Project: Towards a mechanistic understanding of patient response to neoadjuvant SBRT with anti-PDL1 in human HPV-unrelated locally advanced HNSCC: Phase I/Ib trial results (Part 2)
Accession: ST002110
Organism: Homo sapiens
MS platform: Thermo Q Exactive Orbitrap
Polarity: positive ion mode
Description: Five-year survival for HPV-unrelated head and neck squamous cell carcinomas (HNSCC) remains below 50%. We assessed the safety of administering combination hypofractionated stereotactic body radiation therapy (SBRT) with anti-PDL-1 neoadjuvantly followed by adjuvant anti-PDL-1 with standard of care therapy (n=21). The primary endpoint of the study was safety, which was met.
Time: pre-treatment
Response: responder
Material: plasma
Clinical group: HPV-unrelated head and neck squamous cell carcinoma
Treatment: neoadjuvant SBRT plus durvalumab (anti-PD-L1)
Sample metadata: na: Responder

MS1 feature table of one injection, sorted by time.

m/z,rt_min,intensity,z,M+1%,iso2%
197.101,0.65,3.4e5,-,-,-
79.990,0.65,2.3e5,-,-,-
129.052,0.65,1.3e5,-,-,-
280.091,0.65,3.3e5,-,-,-
152.032,0.66,3.2e5,-,-,-
155.043,0.66,2.9e5,-,-,-
116.891,0.66,2.6e5,-,-,-
100.917,0.66,2.0e5,-,-,-
189.134,0.66,2.0e5,-,-,-
222.988,0.66,1.9e5,-,-,-
298.052,0.66,1.4e5,-,-,-
192.024,0.66,3.9e5,-,-,-
102.054,0.66,3.8e5,-,-,-
172.851,0.66,3.5e5,-,-,-
241.030,0.66,3.1e5,-,-,-
133.061,0.66,3.0e5,-,-,-
115.063,0.66,2.6e5,-,-,-
185.960,0.66,2.6e5,-,-,-
222.888,0.66,2.3e5,-,-,-
196.878,0.66,2.3e5,-,-,-
214.058,0.66,1.6e5,-,-,-
85.028,0.67,3.5e5,-,-,-
79.042,0.67,3.2e5,-,-,-
158.922,0.67,2.4e5,-,-,-
365.105,0.67,3.2e5,-,-,-
127.039,0.67,1.5e5,-,-,-
921.242,0.68,3.5e5,-,-,-
171.076,0.68,3.4e5,-,-,-
179.048,0.68,3.3e5,-,-,-
661.100,0.68,3.3e5,-,-,-
959.197,0.68,2.9e5,-,-,-
271.089,0.68,2.9e5,-,-,-
965.205,0.68,2.8e5,-,-,-
187.058,0.68,2.7e5,-,-,-
141.066,0.68,2.5e5,-,-,-
255.037,0.68,2.4e5,-,-,-
749.110,0.68,1.5e5,-,-,-
265.023,0.68,1.1e5,-,-,-
149.064,0.68,1.1e5,-,-,-
100.039,0.68,6.7e4,-,-,-
899.259,0.68,3.9e5,1,62,-
354.011,0.68,3.9e5,-,-,-
176.128,0.68,3.6e5,-,-,-
178.086,0.68,3.4e5,-,-,-
117.068,0.68,3.0e5,-,-,-
915.232,0.68,3.0e5,-,-,-
175.108,0.68,3.0e5,-,-,-
138.055,0.68,2.8e5,-,-,-
88.038,0.68,2.0e5,-,-,-
245.077,0.68,1.8e5,-,-,-
356.009,0.68,1.6e5,-,-,-
99.044,0.68,1.4e5,-,-,-
103.050,0.68,1.2e5,-,-,-
885.104,0.68,1.2e5,-,-,-
176.066,0.68,1.0e5,-,-,-
87.044,0.68,6.3e4,-,-,-
189.123,0.69,3.8e5,-,-,-
208.154,0.69,3.7e5,-,-,-
366.059,0.69,3.5e5,-,-,-
172.133,0.69,3.3e5,-,-,-
103.054,0.69,3.1e5,-,-,-
443.165,0.69,3.1e5,-,-,-
175.031,0.69,2.9e5,-,-,-
191.017,0.69,2.8e5,-,-,-
248.148,0.69,2.7e5,-,-,-
174.149,0.69,2.5e5,-,-,-
230.990,0.69,2.4e5,-,-,-
646.102,0.69,2.4e5,-,-,-
96.044,0.69,2.4e5,-,-,-
248.096,0.69,2.3e5,-,-,-
231.097,0.69,2.2e5,-,-,-
527.071,0.69,2.2e5,-,-,-
149.060,0.69,2.1e5,-,-,-
937.213,0.69,1.6e5,-,-,-
668.084,0.69,1.6e5,-,-,-
406.156,0.69,1.5e5,-,-,-
170.032,0.69,1.4e5,-,-,-
142.086,0.69,1.1e5,-,-,-
84.057,0.69,8.3e4,-,-,-
236.998,0.69,3.1e5,-,-,-
158.037,0.69,2.3e5,-,-,-
329.095,0.69,1.9e5,-,-,-
270.958,0.69,1.9e5,-,-,-
159.113,0.69,1.7e5,-,-,-
195.123,0.69,1.5e5,-,-,-
227.079,0.70,3.9e5,-,-,-
185.115,0.70,3.6e5,-,-,-
135.003,0.70,2.8e5,-,-,-
175.511,0.70,2.0e5,-,-,-
159.092,0.70,2.0e5,-,-,-
203.103,0.70,1.8e5,-,-,-
181.026,0.70,1.8e5,-,-,-
239.149,0.70,1.7e5,-,-,-
252.971,0.70,1.7e5,-,-,-
210.127,0.70,1.5e5,-,-,-
254.008,0.70,1.4e5,-,-,-
435.038,0.70,3.3e5,-,-,-
111.519,0.70,3.1e5,-,-,-
457.020,0.70,3.0e5,-,-,-
247.143,0.70,2.3e5,-,-,-
682.063,0.70,2.1e5,-,-,-
201.087,0.70,1.7e5,-,-,-
181.072,0.70,1.6e5,-,-,-
171.100,0.70,1.6e5,-,-,-
451.013,0.70,1.4e5,-,-,-
151.048,0.70,9.3e4,-,-,-
94.045,0.71,3.6e5,-,-,-
258.109,0.71,3.5e5,-,-,-
389.972,0.71,2.9e5,-,-,-
432.976,0.71,2.3e5,-,-,-
82.537,0.71,2.0e5,-,-,-
180.904,0.71,1.9e5,-,-,-
405.946,0.71,1.7e5,-,-,-
472.993,0.71,1.6e5,-,-,-
246.169,0.71,1.6e5,-,-,-
185.128,0.71,1.5e5,-,-,-
211.069,0.71,1.3e5,-,-,-
273.047,0.71,1.1e5,-,-,-
124.087,0.71,9.3e4,-,-,-
218.984,0.71,8.9e4,-,-,-
161.128,0.71,7.9e4,-,-,-
403.967,0.71,3.1e5,-,-,-
383.964,0.71,2.8e5,-,-,-
347.012,0.71,2.8e5,-,-,-
134.045,0.71,2.3e5,-,-,-
215.983,0.71,2.1e5,-,-,-
138.907,0.71,1.8e5,-,-,-
376.020,0.71,1.4e5,-,-,-
419.942,0.71,1.0e5,-,-,-
698.036,0.71,9.0e4,-,-,-
114.893,0.71,7.1e4,-,-,-
385.991,0.72,1.8e5,-,-,-
429.021,0.72,9.9e4,-,-,-
686.069,0.72,8.5e4,-,-,-
685.071,0.72,6.9e4,-,-,-
155.154,0.72,6.2e4,-,-,-
195.993,0.72,6.1e4,-,-,-
75.063,0.73,2.2e5,-,-,-
339.037,0.73,1.8e5,-,-,-
676.054,0.73,1.5e5,-,-,-
696.059,0.73,8.6e4,-,-,-
103.057,0.73,6.9e4,-,-,-
132.059,0.73,6.0e4,-,-,-
114.055,0.74,3.2e5,-,-,-
916.235,0.74,7.8e4,-,-,-
922.244,0.74,6.2e4,-,-,-
111.039,0.74,3.3e5,-,-,-
140.011,0.74,3.3e5,-,-,-
102.052,0.74,2.8e5,-,-,-
186.539,0.74,2.7e5,-,-,-
133.069,0.74,2.2e5,-,-,-
353.026,0.74,1.5e5,-,-,-
392.982,0.74,1.5e5,-,-,-
205.082,0.74,1.3e5,-,-,-
379.991,0.74,1.3e5,-,-,-
665.087,0.74,1.2e5,-,-,-
158.154,0.74,7.2e4,-,-,-
144.065,0.74,6.5e4,-,-,-
153.033,0.74,6.2e4,-,-,-
146.044,0.75,3.4e5,-,-,-
122.547,0.75,2.2e5,-,-,-
263.087,0.75,2.2e5,-,-,-
97.076,0.75,2.1e5,-,-,-
389.987,0.75,2.0e5,-,-,-
443.986,0.75,1.6e5,-,-,-
391.986,0.75,1.5e5,-,-,-
313.084,0.75,1.5e5,-,-,-
386.990,0.75,1.5e5,-,-,-
124.037,0.75,1.5e5,-,-,-
156.984,0.75,1.4e5,-,-,-
372.994,0.75,1.4e5,-,-,-
217.979,0.75,1.1e5,-,-,-
953.175,0.75,9.7e4,-,-,-
148.023,0.75,9.6e4,-,-,-
132.531,0.75,9.2e4,-,-,-
198.010,0.75,7.9e4,-,-,-
113.060,0.75,6.5e4,-,-,-
75.057,0.75,3.9e4,-,-,-
191.102,0.75,2.8e5,-,-,-
75.080,0.75,1.1e5,-,-,-
237.097,0.75,7.7e4,-,-,-
98.096,0.75,7.1e4,-,-,-
228.232,0.75,5.9e4,-,-,-
141.006,0.75,4.6e4,-,-,-
81.045,0.75,4.3e4,-,-,-
968.145,0.76,7.6e4,-,-,-
176.010,0.76,1.6e5,-,-,-
974.152,0.76,9.8e4,-,-,-
82.537,0.77,2.1e5,-,-,-
352.016,0.77,1.1e5,-,-,-
123.532,0.77,9.6e4,-,-,-
668.084,0.77,8.1e4,-,-,-
73.398,0.77,7.7e4,-,-,-
162.065,0.77,7.2e4,-,-,-
114.016,0.77,5.6e4,-,-,-
952.172,0.77,3.5e5,-,-,-
175.012,0.77,3.2e5,-,-,-
355.011,0.77,2.2e5,-,-,-
663.090,0.77,1.9e5,-,-,-
139.018,0.77,1.6e5,-,-,-
